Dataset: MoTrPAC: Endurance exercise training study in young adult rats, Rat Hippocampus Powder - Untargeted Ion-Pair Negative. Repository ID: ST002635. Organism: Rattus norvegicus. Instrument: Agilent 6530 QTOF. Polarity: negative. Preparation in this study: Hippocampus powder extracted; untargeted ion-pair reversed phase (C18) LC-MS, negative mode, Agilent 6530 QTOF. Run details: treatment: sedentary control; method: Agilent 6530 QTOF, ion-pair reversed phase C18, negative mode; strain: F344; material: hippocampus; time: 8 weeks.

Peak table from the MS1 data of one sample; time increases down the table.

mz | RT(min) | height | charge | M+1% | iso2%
534.916 | 0.28 | 1.7e3 | - | - | -
638.972 | 0.32 | 1.4e3 | - | - | -
550.887 | 0.32 | 1.3e3 | - | - | -
616.921 | 0.33 | 1.5e3 | - | - | -
440.970 | 0.60 | 1.2e3 | - | - | -
634.882 | 0.63 | 1.3e3 | - | - | -
622.974 | 0.75 | 1.3e3 | - | - | -
616.918 | 0.76 | 1.6e3 | - | - | -
552.889 | 0.85 | 1.5e3 | - | - | -
398.982 | 0.86 | 1.9e3 | - | - | -
722.951 | 0.91 | 1.4e3 | - | - | -
546.988 | 0.91 | 1.3e3 | - | - | -
216.854 | 0.93 | 1.4e3 | - | - | -
1037.931 | 0.95 | 2.4e3 | - | - | -
532.921 | 0.95 | 1.6e3 | - | - | -
116.929 | 0.96 | 5.3e3 | - | - | -
640.972 | 1.00 | 3.3e3 | - | - | -
1160.937 | 1.00 | 2.7e3 | - | - | -
676.975 | 1.01 | 5.1e3 | - | - | -
870.941 | 1.01 | 4.7e3 | - | - | -
1051.942 | 1.01 | 2.2e3 | - | - | -
551.063 | 1.03 | 3.2e3 | - | - | -
1068.912 | 1.03 | 2.3e3 | - | - | -
968.934 | 1.05 | 3.6e3 | - | - | -
872.945 | 1.05 | 2.9e3 | - | - | -
1118.967 | 1.05 | 2.8e3 | 1 | 94 | -
1052.936 | 1.05 | 2.8e3 | - | - | -
201.038 | 1.06 | 6.2e3 | - | - | -
1034.957 | 1.06 | 6.1e3 | - | - | -
774.963 | 1.06 | 4.0e3 | - | - | -
1036.959 | 1.06 | 3.8e3 | - | - | -
299.019 | 1.06 | 3.6e3 | - | - | -
283.047 | 1.08 | 6.0e3 | - | - | -
496.987 | 1.08 | 5.2e3 | - | - | -
1050.937 | 1.08 | 4.3e3 | - | - | -
690.955 | 1.08 | 3.9e3 | - | - | -
397.005 | 1.08 | 3.7e3 | - | - | -
592.971 | 1.08 | 3.4e3 | - | - | -
464.040 | 1.08 | 2.9e3 | - | - | -
1109.008 | 1.08 | 2.3e3 | - | - | -
979.953 | 1.08 | 2.1e3 | - | - | -
354.964 | 1.10 | 6.2e3 | - | - | -
1172.419 | 1.10 | 5.4e3 | 1 | 77 | -
1180.404 | 1.10 | 4.6e3 | - | - | -
1114.434 | 1.10 | 4.6e3 | 2 | 201 | -
1107.446 | 1.10 | 4.0e3 | 2 | 123 | -
1066.444 | 1.10 | 4.0e3 | - | - | -
1180.959 | 1.10 | 3.8e3 | - | - | -
748.036 | 1.10 | 3.8e3 | - | - | -
1025.440 | 1.10 | 3.8e3 | - | - | -
535.960 | 1.10 | 3.7e3 | - | - | -
1130.414 | 1.10 | 3.6e3 | - | - | -
941.932 | 1.10 | 3.5e3 | - | - | -
1024.440 | 1.10 | 3.5e3 | - | - | -
1139.397 | 1.10 | 3.5e3 | - | - | -
1041.416 | 1.10 | 3.3e3 | 2 | 131 | -
1106.444 | 1.10 | 3.3e3 | - | - | -
1189.443 | 1.10 | 3.3e3 | - | - | -
701.054 | 1.10 | 3.0e3 | - | - | -
227.115 | 1.10 | 2.8e3 | - | - | -
1139.453 | 1.10 | 2.8e3 | - | - | -
1044.982 | 1.10 | 2.7e3 | - | - | -
799.036 | 1.10 | 2.7e3 | - | - | -
788.936 | 1.10 | 2.3e3 | - | - | -
504.011 | 1.10 | 2.0e3 | - | - | -
1133.944 | 1.10 | 2.0e3 | - | - | -
1064.942 | 1.11 | 6.2e3 | - | - | -
1129.910 | 1.11 | 6.2e3 | - | - | -
1123.423 | 1.11 | 6.0e3 | 2 | 103 | -
928.889 | 1.11 | 5.8e3 | - | - | -
1178.902 | 1.11 | 5.8e3 | - | - | -
1147.948 | 1.11 | 5.4e3 | 1 | 88 | 51
940.863 | 1.11 | 5.3e3 | - | - | -
962.970 | 1.11 | 5.0e3 | - | - | -
999.909 | 1.11 | 5.0e3 | 1 | 74 | -
1033.931 | 1.11 | 4.9e3 | - | - | -
1074.433 | 1.11 | 4.7e3 | 1 | 62 | -
1015.950 | 1.11 | 4.6e3 | 2 | 77 | -
942.865 | 1.11 | 4.6e3 | - | - | -
1048.901 | 1.11 | 4.4e3 | 1 | 77 | -
1163.427 | 1.11 | 4.2e3 | 2 | 216 | -
1032.425 | 1.11 | 4.1e3 | - | - | -
1073.433 | 1.11 | 4.1e3 | - | - | -
536.958 | 1.11 | 4.1e3 | - | - | -
1048.965 | 1.11 | 4.0e3 | - | - | -
1081.420 | 1.11 | 3.9e3 | 1 | 106 | -
650.913 | 1.11 | 3.7e3 | - | - | -
1155.437 | 1.11 | 3.7e3 | 1 | 113 | 87
998.914 | 1.11 | 3.6e3 | - | - | -
1148.450 | 1.11 | 3.5e3 | 2 | 133 | -
1058.451 | 1.11 | 3.5e3 | - | - | -
942.929 | 1.11 | 3.4e3 | 1 | 79 | -
1196.429 | 1.11 | 3.4e3 | 2 | 209 | -
1047.907 | 1.11 | 3.2e3 | - | - | -
1132.415 | 1.11 | 3.1e3 | - | - | -
783.059 | 1.11 | 3.0e3 | - | - | -
1038.848 | 1.11 | 2.9e3 | - | - | -
1057.453 | 1.11 | 2.7e3 | - | - | -
1040.415 | 1.11 | 2.7e3 | - | - | -
897.013 | 1.11 | 2.6e3 | - | - | -
